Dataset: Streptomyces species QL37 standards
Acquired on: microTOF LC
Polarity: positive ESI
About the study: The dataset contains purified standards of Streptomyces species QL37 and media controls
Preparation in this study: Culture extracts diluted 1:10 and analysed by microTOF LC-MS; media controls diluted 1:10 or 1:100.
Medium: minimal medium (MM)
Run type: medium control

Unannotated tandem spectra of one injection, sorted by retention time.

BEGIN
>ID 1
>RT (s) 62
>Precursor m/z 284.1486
Ion m/z | intensity [%]
:-: | :-:
284.148 | 44
243.220 | 5
216.035 | 6
169.067 | 5
168.065 | 100
155.043 | 10
96.044 | 30
92.060 | 6
91.052 | 13
END

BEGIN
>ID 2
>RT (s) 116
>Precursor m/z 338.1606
Ion m/z | intensity [%]
:-: | :-:
338.163 | 63
335.092 | 3
321.118 | 3
306.080 | 3
297.117 | 7
296.104 | 3
293.115 | 4
284.152 | 9
280.130 | 3
266.137 | 10
265.085 | 4
261.100 | 3
250.043 | 3
234.069 | 3
211.093 | 3
169.070 | 11
168.065 | 100
145.047 | 3
136.076 | 3
123.075 | 4
110.969 | 5
96.043 | 16
END

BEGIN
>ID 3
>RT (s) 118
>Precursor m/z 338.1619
Ion m/z | intensity [%]
:-: | :-:
338.162 | 47
323.129 | 8
321.120 | 3
305.113 | 3
303.097 | 3
291.082 | 3
284.145 | 4
279.102 | 4
266.141 | 10
265.084 | 7
261.107 | 3
256.990 | 3
237.097 | 3
169.067 | 7
168.993 | 3
168.065 | 100
155.122 | 3
147.002 | 4
120.854 | 3
105.031 | 10
96.041 | 13
91.047 | 3
END

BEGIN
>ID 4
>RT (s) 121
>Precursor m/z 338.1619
Ion m/z | intensity [%]
:-: | :-:
338.161 | 73
319.093 | 6
314.066 | 4
293.117 | 8
289.090 | 4
280.116 | 4
279.102 | 6
278.074 | 4
271.100 | 4
267.135 | 5
266.144 | 12
264.070 | 4
253.087 | 4
215.032 | 7
208.103 | 7
197.017 | 9
169.064 | 11
168.065 | 100
146.992 | 6
105.030 | 9
96.043 | 15
91.051 | 7
END

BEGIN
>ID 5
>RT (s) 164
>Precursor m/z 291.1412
Ion m/z | intensity [%]
:-: | :-:
289.131 | 17
262.089 | 7
245.115 | 14
215.988 | 8
187.114 | 11
185.063 | 7
163.056 | 11
158.053 | 13
147.082 | 8
121.100 | 11
119.071 | 10
106.069 | 22
105.066 | 100
103.053 | 18
END

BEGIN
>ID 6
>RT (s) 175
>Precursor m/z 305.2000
Ion m/z | intensity [%]
:-: | :-:
305.203 | 100
303.107 | 4
299.173 | 4
275.133 | 5
269.108 | 4
261.038 | 3
257.090 | 7
246.114 | 4
223.206 | 5
211.108 | 3
204.074 | 4
201.150 | 4
191.081 | 4
181.100 | 5
177.006 | 5
173.096 | 3
161.853 | 4
161.027 | 4
110.084 | 6
109.094 | 4
105.066 | 33
92.055 | 4
END

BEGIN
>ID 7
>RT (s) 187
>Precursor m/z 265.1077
Ion m/z | intensity [%]
:-: | :-:
251.162 | 30
250.154 | 100
249.145 | 22
247.120 | 15
235.138 | 38
219.176 | 15
188.036 | 20
165.011 | 12
152.034 | 20
130.123 | 14
128.986 | 28
115.000 | 13
113.063 | 12
END

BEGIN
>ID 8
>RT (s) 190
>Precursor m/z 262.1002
Ion m/z | intensity [%]
:-: | :-:
257.039 | 7
245.069 | 6
242.046 | 5
241.042 | 17
169.014 | 6
165.005 | 26
147.085 | 7
146.996 | 35
136.068 | 7
132.986 | 5
128.984 | 56
114.981 | 7
114.064 | 21
113.057 | 100
110.973 | 76
97.003 | 8
91.052 | 10
END

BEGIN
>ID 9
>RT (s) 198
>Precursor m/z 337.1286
Ion m/z | intensity [%]
:-: | :-:
337.129 | 100
335.202 | 2
304.141 | 1
299.202 | 1
291.102 | 2
279.092 | 1
276.080 | 1
271.116 | 1
266.103 | 5
265.105 | 31
263.150 | 1
241.140 | 1
231.168 | 1
187.060 | 2
168.063 | 2
167.034 | 1
143.083 | 1
135.118 | 1
133.074 | 1
113.059 | 1
95.032 | 1
91.049 | 1
END

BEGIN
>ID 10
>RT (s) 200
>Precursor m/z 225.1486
Ion m/z | intensity [%]
:-: | :-:
167.032 | 3
151.030 | 2
150.025 | 11
149.022 | 100
122.031 | 5
121.028 | 22
END

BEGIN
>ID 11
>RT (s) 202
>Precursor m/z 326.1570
Ion m/z | intensity [%]
:-: | :-:
326.156 | 7
297.098 | 6
279.095 | 20
262.091 | 7
261.082 | 20
243.072 | 11
242.107 | 14
233.105 | 100
225.085 | 5
224.097 | 99
215.091 | 73
209.088 | 6
206.085 | 34
192.072 | 4
169.101 | 5
149.057 | 6
141.071 | 5
140.049 | 13
137.027 | 4
131.043 | 7
105.036 | 5
91.051 | 7
END

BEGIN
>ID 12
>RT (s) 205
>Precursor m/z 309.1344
Ion m/z | intensity [%]
:-: | :-:
309.135 | 100
290.214 | 7
287.820 | 5
275.166 | 6
273.076 | 6
260.121 | 6
236.161 | 8
235.168 | 5
235.043 | 5
219.175 | 5
215.031 | 6
209.131 | 8
209.066 | 7
197.073 | 5
195.125 | 5
191.060 | 6
186.879 | 5
173.043 | 6
171.029 | 5
155.024 | 5
109.110 | 5
91.049 | 7
END

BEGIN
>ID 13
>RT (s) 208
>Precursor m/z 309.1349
Ion m/z | intensity [%]
:-: | :-:
297.117 | 7
243.081 | 8
237.110 | 15
210.994 | 7
210.116 | 10
209.119 | 100
191.114 | 26
182.114 | 12
173.044 | 8
171.004 | 9
165.110 | 6
163.042 | 8
153.056 | 16
149.079 | 6
145.103 | 9
139.058 | 7
135.109 | 12
135.044 | 7
133.099 | 10
111.047 | 13
105.063 | 10
101.024 | 10
END

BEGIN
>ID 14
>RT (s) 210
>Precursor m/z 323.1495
Ion m/z | intensity [%]
:-: | :-:
323.147 | 100
305.135 | 3
303.100 | 5
289.112 | 3
287.101 | 3
285.172 | 2
275.118 | 3
273.082 | 2
252.131 | 5
251.126 | 20
247.160 | 2
246.115 | 3
243.125 | 2
225.150 | 3
213.124 | 2
201.128 | 3
187.116 | 2
155.073 | 2
148.123 | 3
147.077 | 4
126.045 | 2
117.066 | 3
END

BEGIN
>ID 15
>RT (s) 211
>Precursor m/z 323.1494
Ion m/z | intensity [%]
:-: | :-:
323.150 | 100
321.119 | 9
303.102 | 14
287.200 | 19
281.176 | 16
257.177 | 9
251.122 | 21
215.169 | 12
187.108 | 9
161.095 | 8
159.125 | 8
157.102 | 11
145.101 | 13
135.110 | 13
121.093 | 11
119.084 | 28
117.071 | 12
109.099 | 10
107.080 | 10
105.068 | 12
95.079 | 10
93.063 | 13
END

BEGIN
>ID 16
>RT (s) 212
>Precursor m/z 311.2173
Ion m/z | intensity [%]
:-: | :-:
311.220 | 11
309.151 | 15
277.183 | 14
271.071 | 16
265.182 | 57
264.164 | 15
263.162 | 11
261.147 | 54
243.185 | 100
237.121 | 15
225.113 | 12
219.174 | 12
209.124 | 28
202.959 | 11
181.108 | 12
177.074 | 12
167.049 | 11
161.095 | 16
139.119 | 12
111.078 | 13
109.065 | 27
105.068 | 58
END

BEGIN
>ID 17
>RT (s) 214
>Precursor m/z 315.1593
Ion m/z | intensity [%]
:-: | :-:
315.159 | 100
313.265 | 82
287.160 | 5
271.205 | 9
271.145 | 4
268.195 | 4
267.186 | 6
265.180 | 4
254.252 | 7
243.183 | 11
228.024 | 4
210.094 | 4
179.088 | 4
159.091 | 4
153.091 | 4
145.058 | 4
119.088 | 4
113.059 | 5
109.063 | 4
105.066 | 20
103.052 | 4
93.068 | 5
END

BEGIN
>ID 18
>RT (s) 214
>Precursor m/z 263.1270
Ion m/z | intensity [%]
:-: | :-:
251.161 | 6
250.156 | 100
249.150 | 18
236.141 | 4
235.133 | 54
220.117 | 2
219.177 | 17
206.166 | 4
177.130 | 2
149.095 | 3
121.098 | 3
END

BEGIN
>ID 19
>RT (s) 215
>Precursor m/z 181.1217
Ion m/z | intensity [%]
:-: | :-:
169.064 | 7
165.064 | 8
155.056 | 4
154.071 | 6
153.065 | 10
152.060 | 25
151.050 | 4
141.065 | 4
137.128 | 4
122.064 | 7
121.063 | 21
120.091 | 4
111.077 | 6
109.053 | 3
106.035 | 4
105.032 | 100
103.054 | 7
95.071 | 3
93.066 | 6
91.046 | 5
END

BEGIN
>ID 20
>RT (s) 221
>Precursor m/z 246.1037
Ion m/z | intensity [%]
:-: | :-:
165.003 | 28
149.002 | 4
146.996 | 47
132.990 | 4
128.983 | 49
117.062 | 7
112.983 | 4
111.978 | 4
110.973 | 100
109.097 | 7
END

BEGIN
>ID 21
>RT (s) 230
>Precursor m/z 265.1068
Ion m/z | intensity [%]
:-: | :-:
251.158 | 16
250.158 | 100
249.151 | 14
237.133 | 2
236.135 | 13
235.135 | 62
219.173 | 13
206.173 | 3
204.148 | 4
149.095 | 3
135.066 | 2
133.092 | 2
121.101 | 4
105.067 | 2
END

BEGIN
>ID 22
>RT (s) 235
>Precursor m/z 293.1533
Ion m/z | intensity [%]
:-: | :-:
293.151 | 100
291.160 | 29
281.123 | 8
245.073 | 6
221.070 | 13
219.166 | 5
199.103 | 7
161.072 | 6
135.084 | 11
123.031 | 5
122.062 | 8
109.102 | 15
91.049 | 8
END

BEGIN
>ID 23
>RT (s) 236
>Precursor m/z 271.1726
Ion m/z | intensity [%]
:-: | :-:
271.171 | 100
239.113 | 10
215.102 | 11
195.141 | 10
194.105 | 8
193.100 | 12
183.106 | 11
173.095 | 14
169.099 | 7
167.143 | 7
155.089 | 11
153.086 | 8
151.144 | 10
149.135 | 17
139.075 | 12
136.073 | 11
135.088 | 8
125.094 | 8
121.095 | 11
109.101 | 28
107.088 | 17
91.052 | 13
END

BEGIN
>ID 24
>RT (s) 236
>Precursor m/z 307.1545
Ion m/z | intensity [%]
:-: | :-:
307.150 | 100
290.094 | 6
281.074 | 5
261.202 | 7
259.133 | 7
250.083 | 7
247.193 | 7
243.210 | 7
229.195 | 6
219.128 | 12
207.100 | 5
183.130 | 6
179.113 | 7
169.088 | 14
161.100 | 9
145.097 | 6
137.091 | 10
133.096 | 8
117.070 | 6
107.084 | 7
105.063 | 6
94.075 | 9
END

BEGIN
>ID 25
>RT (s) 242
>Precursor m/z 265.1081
Ion m/z | intensity [%]
:-: | :-:
251.156 | 29
250.155 | 87
249.139 | 13
235.124 | 23
229.069 | 13
226.162 | 16
225.149 | 100
209.116 | 18
207.114 | 22
199.068 | 19
181.104 | 20
177.113 | 15
159.121 | 13
149.060 | 26
147.084 | 12
121.098 | 22
119.081 | 20
118.047 | 20
109.108 | 13
107.084 | 22
105.028 | 55
95.083 | 23
END

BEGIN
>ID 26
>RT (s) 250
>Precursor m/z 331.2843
Ion m/z | intensity [%]
:-: | :-:
329.209 | 86
327.168 | 16
313.269 | 100
312.137 | 18
297.184 | 18
294.159 | 16
293.152 | 75
291.165 | 49
289.159 | 38
258.115 | 18
253.166 | 23
241.154 | 16
213.116 | 19
195.081 | 30
137.097 | 16
135.076 | 24
123.117 | 19
119.085 | 39
109.098 | 32
107.045 | 24
105.066 | 17
95.085 | 24
END

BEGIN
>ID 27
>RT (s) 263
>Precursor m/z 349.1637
Ion m/z | intensity [%]
:-: | :-:
349.166 | 7
347.250 | 3
311.202 | 3
306.140 | 6
305.137 | 13
290.145 | 3
289.149 | 7
278.192 | 2
265.128 | 3
264.130 | 13
263.125 | 100
247.121 | 3
246.120 | 9
233.088 | 5
182.126 | 7
181.121 | 42
163.113 | 4
153.121 | 2
151.071 | 4
135.122 | 3
119.081 | 2
111.078 | 4
END

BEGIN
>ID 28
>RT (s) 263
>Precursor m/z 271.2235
Ion m/z | intensity [%]
:-: | :-:
217.161 | 28
199.142 | 28
197.136 | 44
195.120 | 33
169.091 | 33
159.116 | 43
157.099 | 38
155.083 | 71
149.099 | 51
143.085 | 46
136.079 | 28
131.088 | 31
129.062 | 29
123.114 | 29
121.080 | 30
119.087 | 49
109.100 | 100
107.078 | 46
105.070 | 72
95.084 | 94
93.066 | 35
91.052 | 75
END

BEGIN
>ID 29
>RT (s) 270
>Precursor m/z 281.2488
Ion m/z | intensity [%]
:-: | :-:
263.237 | 3
221.218 | 3
189.168 | 4
150.025 | 12
149.022 | 100
147.118 | 5
139.118 | 4
137.104 | 4
135.120 | 5
133.100 | 9
122.021 | 4
121.098 | 11
121.026 | 8
119.084 | 10
114.970 | 3
110.098 | 3
109.099 | 7
107.082 | 5
105.064 | 7
95.083 | 12
93.064 | 8
91.050 | 10
END

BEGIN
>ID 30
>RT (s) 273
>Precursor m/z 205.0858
Ion m/z | intensity [%]
:-: | :-:
192.147 | 15
191.144 | 49
177.087 | 6
176.105 | 5
175.104 | 6
163.110 | 8
150.031 | 15
149.021 | 100
143.082 | 6
133.105 | 8
121.031 | 16
119.089 | 10
109.104 | 5
106.057 | 5
105.067 | 19
95.078 | 9
91.049 | 12
END

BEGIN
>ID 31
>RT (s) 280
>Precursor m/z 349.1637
Ion m/z | intensity [%]
:-: | :-:
349.165 | 14
315.112 | 2
306.139 | 6
305.136 | 31
264.131 | 19
263.125 | 100
245.118 | 5
182.127 | 4
181.122 | 18
135.116 | 3
109.102 | 2
END

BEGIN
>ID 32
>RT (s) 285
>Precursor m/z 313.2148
Ion m/z | intensity [%]
:-: | :-:
313.214 | 100
296.204 | 8
279.243 | 7
268.114 | 6
226.063 | 9
225.157 | 6
221.126 | 8
163.064 | 8
131.082 | 6
123.097 | 6
119.082 | 11
109.098 | 5
105.071 | 7
95.076 | 7
93.066 | 6
91.053 | 6
END

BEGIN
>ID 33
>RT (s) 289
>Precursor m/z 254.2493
Ion m/z | intensity [%]
:-: | :-:
254.247 | 15
210.101 | 15
199.154 | 11
197.129 | 12
193.101 | 19
185.129 | 17
183.117 | 43
178.076 | 26
173.130 | 36
167.081 | 12
155.087 | 28
147.110 | 20
144.087 | 11
143.084 | 74
141.069 | 32
131.083 | 100
129.072 | 18
128.054 | 14
111.086 | 19
109.101 | 13
107.082 | 16
93.067 | 10
END

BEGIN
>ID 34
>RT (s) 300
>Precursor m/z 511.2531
Ion m/z | intensity [%]
:-: | :-:
511.256 | 100
509.315 | 18
508.316 | 11
507.334 | 8
473.225 | 6
409.191 | 8
385.209 | 7
351.171 | 25
340.693 | 6
335.157 | 10
334.155 | 22
333.147 | 65
315.237 | 8
313.173 | 8
311.167 | 7
267.191 | 9
253.171 | 7
201.099 | 9
197.136 | 11
195.084 | 11
189.099 | 9
119.095 | 6
END

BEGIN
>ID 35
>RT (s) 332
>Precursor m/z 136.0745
Ion m/z | intensity [%]
:-: | :-:
118.067 | 4
117.054 | 2
116.048 | 11
92.056 | 10
91.051 | 100
END

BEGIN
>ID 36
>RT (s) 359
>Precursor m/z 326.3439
Ion m/z | intensity [%]
:-: | :-:
326.345 | 100
286.279 | 3
257.269 | 12
256.268 | 45
149.101 | 1
139.113 | 2
135.122 | 1
109.102 | 1
102.090 | 3
END

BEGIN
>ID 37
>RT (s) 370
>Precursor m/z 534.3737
Ion m/z | intensity [%]
:-: | :-:
532.863 | 43
532.362 | 100
531.368 | 44
489.313 | 6
481.840 | 7
479.293 | 17
459.801 | 5
434.255 | 6
433.250 | 38
379.192 | 9
378.188 | 17
377.191 | 58
363.172 | 17
321.128 | 17
307.103 | 13
294.140 | 8
293.133 | 24
282.280 | 7
263.161 | 6
251.043 | 6
247.162 | 5
107.056 | 5
END

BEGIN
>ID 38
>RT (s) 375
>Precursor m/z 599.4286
Ion m/z | intensity [%]
:-: | :-:
599.431 | 100
597.419 | 3
571.433 | 1
555.445 | 1
547.357 | 1
515.366 | 1
514.356 | 1
512.357 | 1
500.350 | 1
499.339 | 1
415.240 | 1
387.220 | 1
334.168 | 1
333.169 | 4
267.278 | 1
258.162 | 1
175.015 | 1
END

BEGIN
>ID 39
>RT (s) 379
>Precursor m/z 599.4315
Ion m/z | intensity [%]
:-: | :-:
599.431 | 100
597.416 | 30
571.446 | 2
570.419 | 2
569.423 | 3
547.369 | 2
543.360 | 3
514.368 | 4
513.344 | 2
512.350 | 3
499.333 | 5
498.341 | 2
497.324 | 4
387.213 | 4
361.237 | 2
334.176 | 4
333.171 | 9
251.097 | 3
207.106 | 3
189.089 | 2
165.085 | 2
149.100 | 3
END

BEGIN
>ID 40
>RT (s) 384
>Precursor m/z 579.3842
Ion m/z | intensity [%]
:-: | :-:
577.410 | 25
576.408 | 10
479.335 | 28
448.308 | 80
447.310 | 100
407.175 | 10
294.170 | 13
276.168 | 12
275.164 | 26
257.158 | 16
253.109 | 16
247.171 | 31
237.120 | 10
235.104 | 20
231.169 | 10
229.161 | 12
209.113 | 14
201.163 | 11
191.105 | 21
189.096 | 12
165.088 | 27
84.041 | 10
END

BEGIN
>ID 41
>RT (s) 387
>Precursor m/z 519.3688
Ion m/z | intensity [%]
:-: | :-:
519.374 | 31
517.361 | 23
516.373 | 16
515.361 | 5
491.367 | 8
477.392 | 9
476.379 | 28
475.374 | 100
473.387 | 5
465.317 | 10
445.291 | 4
309.121 | 6
297.202 | 5
265.112 | 5
252.077 | 4
251.090 | 18
247.211 | 4
223.096 | 24
208.120 | 4
195.102 | 5
189.094 | 7
137.084 | 5
END

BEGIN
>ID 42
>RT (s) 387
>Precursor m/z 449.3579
Ion m/z | intensity [%]
:-: | :-:
449.359 | 100
447.358 | 4
446.252 | 2
405.323 | 2
315.322 | 2
309.201 | 7
195.119 | 3
149.029 | 4
136.047 | 2
97.050 | 3
96.041 | 17
END

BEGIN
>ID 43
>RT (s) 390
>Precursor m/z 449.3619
Ion m/z | intensity [%]
:-: | :-:
449.360 | 100
447.297 | 13
446.246 | 9
407.356 | 4
149.031 | 5
95.086 | 8
END

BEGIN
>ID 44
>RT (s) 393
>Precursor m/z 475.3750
Ion m/z | intensity [%]
:-: | :-:
475.375 | 100
473.305 | 18
472.333 | 19
471.334 | 6
434.358 | 4
433.356 | 11
431.332 | 11
363.181 | 6
307.116 | 6
251.055 | 7
END

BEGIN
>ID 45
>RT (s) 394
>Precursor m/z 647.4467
Ion m/z | intensity [%]
:-: | :-:
647.451 | 38
645.934 | 13
645.677 | 23
645.460 | 4
644.414 | 3
605.437 | 4
587.437 | 3
554.837 | 3
548.364 | 3
543.365 | 3
517.344 | 7
498.284 | 15
497.281 | 100
441.228 | 13
424.333 | 4
423.308 | 6
282.140 | 4
133.096 | 3
END

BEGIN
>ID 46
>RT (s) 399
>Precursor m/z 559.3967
Ion m/z | intensity [%]
:-: | :-:
559.401 | 100
557.420 | 3
556.459 | 2
515.312 | 2
504.368 | 2
503.375 | 4
502.362 | 3
487.349 | 2
485.364 | 2
477.423 | 3
363.280 | 3
336.110 | 3
309.186 | 2
308.185 | 4
293.170 | 2
292.181 | 2
291.179 | 2
290.175 | 17
272.165 | 7
219.137 | 2
207.130 | 2
191.066 | 2
END

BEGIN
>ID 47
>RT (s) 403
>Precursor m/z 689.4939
Ion m/z | intensity [%]
:-: | :-:
689.497 | 100
686.458 | 7
685.960 | 9
643.456 | 4
630.487 | 15
629.474 | 16
628.501 | 4
619.474 | 4
587.469 | 5
585.475 | 7
552.333 | 12
551.340 | 17
543.459 | 5
542.463 | 24
541.460 | 61
529.391 | 11
497.335 | 6
496.275 | 12
495.266 | 49
487.312 | 4
439.205 | 14
383.128 | 5
END

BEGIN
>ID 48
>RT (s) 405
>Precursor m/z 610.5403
Ion m/z | intensity [%]
:-: | :-:
547.469 | 20
529.457 | 14
520.486 | 58
519.479 | 100
518.472 | 27
517.468 | 21
464.408 | 16
463.422 | 26
435.428 | 19
357.166 | 42
333.278 | 20
295.155 | 20
278.183 | 15
277.185 | 20
249.183 | 38
241.072 | 14
221.200 | 14
211.140 | 17
205.154 | 23
203.192 | 15
193.120 | 17
133.098 | 15
END

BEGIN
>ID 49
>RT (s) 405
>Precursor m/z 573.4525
Ion m/z | intensity [%]
:-: | :-:
573.452 | 100
571.435 | 6
531.450 | 1
530.465 | 3
529.461 | 5
517.380 | 1
516.375 | 5
515.375 | 15
514.365 | 1
500.347 | 1
499.343 | 2
479.402 | 1
321.165 | 2
END

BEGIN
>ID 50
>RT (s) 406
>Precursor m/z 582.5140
Ion m/z | intensity [%]
:-: | :-:
559.864 | 18
539.439 | 13
529.460 | 16
520.492 | 20
519.472 | 100
518.471 | 21
517.460 | 38
464.424 | 11
463.416 | 35
407.336 | 13
335.186 | 15
277.179 | 38
249.189 | 38
235.096 | 15
222.127 | 13
221.119 | 14
211.133 | 26
209.139 | 16
167.109 | 13
165.123 | 16
149.099 | 18
137.056 | 13
END

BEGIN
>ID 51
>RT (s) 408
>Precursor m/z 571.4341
Ion m/z | intensity [%]
:-: | :-:
571.434 | 100
569.558 | 3
569.439 | 2
568.560 | 5
543.434 | 3
529.453 | 5
517.378 | 6
516.372 | 22
515.372 | 69
514.363 | 8
500.352 | 4
499.338 | 7
487.371 | 4
486.371 | 7
477.406 | 2
472.341 | 3
471.347 | 6
312.307 | 5
311.293 | 6
285.297 | 3
284.288 | 5
283.264 | 2
END

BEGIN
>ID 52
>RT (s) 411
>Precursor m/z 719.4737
Ion m/z | intensity [%]
:-: | :-:
705.678 | 4
645.409 | 5
635.406 | 5
585.457 | 9
577.364 | 7
573.388 | 5
557.384 | 20
542.354 | 7
541.362 | 19
533.367 | 7
532.366 | 17
531.364 | 42
517.385 | 6
516.379 | 41
515.372 | 100
514.334 | 10
499.355 | 5
488.384 | 13
487.378 | 37
454.296 | 6
441.279 | 5
249.068 | 7
END

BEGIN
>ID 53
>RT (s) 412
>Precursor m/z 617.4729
Ion m/z | intensity [%]
:-: | :-:
617.470 | 100
615.452 | 10
614.420 | 5
575.428 | 4
573.375 | 10
571.443 | 7
542.464 | 7
541.466 | 14
540.023 | 11
527.357 | 4
492.357 | 9
491.343 | 6
475.355 | 6
279.129 | 5
263.124 | 14
248.126 | 4
203.137 | 5
END

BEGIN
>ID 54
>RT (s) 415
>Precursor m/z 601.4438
Ion m/z | intensity [%]
:-: | :-:
601.443 | 81
599.437 | 18
599.098 | 5
598.493 | 4
557.469 | 5
547.387 | 4
546.392 | 20
545.386 | 28
544.371 | 6
543.359 | 17
487.374 | 4
486.382 | 4
477.392 | 7
476.378 | 29
475.379 | 100
443.276 | 9
415.201 | 9
406.300 | 7
405.309 | 10
387.212 | 8
345.152 | 7
288.161 | 4
END

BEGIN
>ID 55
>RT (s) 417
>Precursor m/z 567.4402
Ion m/z | intensity [%]
:-: | :-:
567.442 | 100
565.408 | 3
546.459 | 3
515.376 | 6
510.380 | 6
327.335 | 5
313.345 | 3
312.319 | 9
311.301 | 20
310.315 | 6
285.302 | 6
284.298 | 14
283.271 | 10
282.283 | 6
210.146 | 2
END

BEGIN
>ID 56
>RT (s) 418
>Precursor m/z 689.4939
Ion m/z | intensity [%]
:-: | :-:
687.485 | 8
686.480 | 8
683.768 | 8
630.487 | 8
629.475 | 14
627.471 | 7
583.442 | 12
575.887 | 8
569.425 | 13
547.383 | 9
542.460 | 17
541.449 | 24
528.365 | 7
527.363 | 13
518.466 | 17
517.466 | 100
275.160 | 11
265.196 | 6
260.146 | 6
219.176 | 10
205.146 | 6
149.096 | 9
END

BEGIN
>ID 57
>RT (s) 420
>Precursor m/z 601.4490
Ion m/z | intensity [%]
:-: | :-:
601.451 | 13
599.440 | 73
583.432 | 3
574.451 | 6
573.452 | 8
558.447 | 4
557.463 | 8
555.449 | 3
543.362 | 4
540.460 | 6
539.444 | 6
527.375 | 4
515.383 | 4
514.352 | 7
499.357 | 4
491.305 | 7
475.390 | 10
407.293 | 4
406.302 | 36
405.302 | 100
335.187 | 3
333.168 | 4
END

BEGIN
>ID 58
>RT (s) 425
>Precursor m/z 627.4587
Ion m/z | intensity [%]
:-: | :-:
627.462 | 100
607.917 | 1
573.402 | 2
572.402 | 7
571.398 | 7
569.431 | 1
568.440 | 6
567.442 | 17
546.473 | 1
539.445 | 1
519.472 | 1
518.464 | 4
517.465 | 16
516.340 | 2
515.345 | 7
513.382 | 2
512.380 | 9
511.378 | 25
478.416 | 2
477.395 | 5
259.096 | 1
225.110 | 1
END

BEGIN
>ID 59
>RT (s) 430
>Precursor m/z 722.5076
Ion m/z | intensity [%]
:-: | :-:
703.450 | 2
687.459 | 2
686.449 | 29
685.443 | 100
664.480 | 2
608.394 | 9
607.397 | 10
552.335 | 11
551.333 | 25
496.274 | 13
495.270 | 39
439.204 | 13
383.149 | 4
327.079 | 4
END

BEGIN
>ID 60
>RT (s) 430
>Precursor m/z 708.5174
Ion m/z | intensity [%]
:-: | :-:
705.823 | 3
705.466 | 6
704.969 | 3
704.727 | 3
665.445 | 3
664.477 | 7
663.455 | 15
609.416 | 4
608.403 | 16
607.399 | 39
598.793 | 2
573.464 | 3
553.345 | 6
552.333 | 40
551.335 | 78
497.274 | 9
496.273 | 33
495.268 | 100
440.207 | 6
439.208 | 19
383.140 | 9
327.081 | 3
END

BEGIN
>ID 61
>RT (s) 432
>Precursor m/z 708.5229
Ion m/z | intensity [%]
:-: | :-:
706.982 | 4
706.487 | 7
705.820 | 4
705.487 | 15
704.990 | 4
704.222 | 5
664.466 | 7
663.461 | 7
608.399 | 15
607.404 | 40
553.332 | 9
552.343 | 32
551.337 | 73
497.277 | 10
496.273 | 27
495.268 | 100
440.214 | 7
439.210 | 18
435.264 | 4
424.797 | 4
384.158 | 5
383.148 | 13
END

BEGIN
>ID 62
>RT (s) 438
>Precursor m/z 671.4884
Ion m/z | intensity [%]
:-: | :-:
671.487 | 36
628.462 | 10
627.460 | 26
611.468 | 4
587.454 | 6
586.452 | 32
585.451 | 100
569.442 | 3
568.442 | 16
567.438 | 39
542.462 | 3
541.459 | 9
518.466 | 4
517.458 | 10
512.380 | 2
511.377 | 4
257.152 | 5
END

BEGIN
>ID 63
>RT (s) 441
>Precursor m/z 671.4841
Ion m/z | intensity [%]
:-: | :-:
671.488 | 7
669.434 | 7
627.458 | 7
612.466 | 10
611.466 | 36
586.458 | 7
585.452 | 14
569.448 | 15
568.441 | 51
567.436 | 62
555.396 | 21
553.421 | 15
518.459 | 8
517.461 | 18
513.378 | 7
512.376 | 26
511.375 | 55
499.342 | 12
484.382 | 8
483.380 | 23
258.153 | 19
257.153 | 100
END
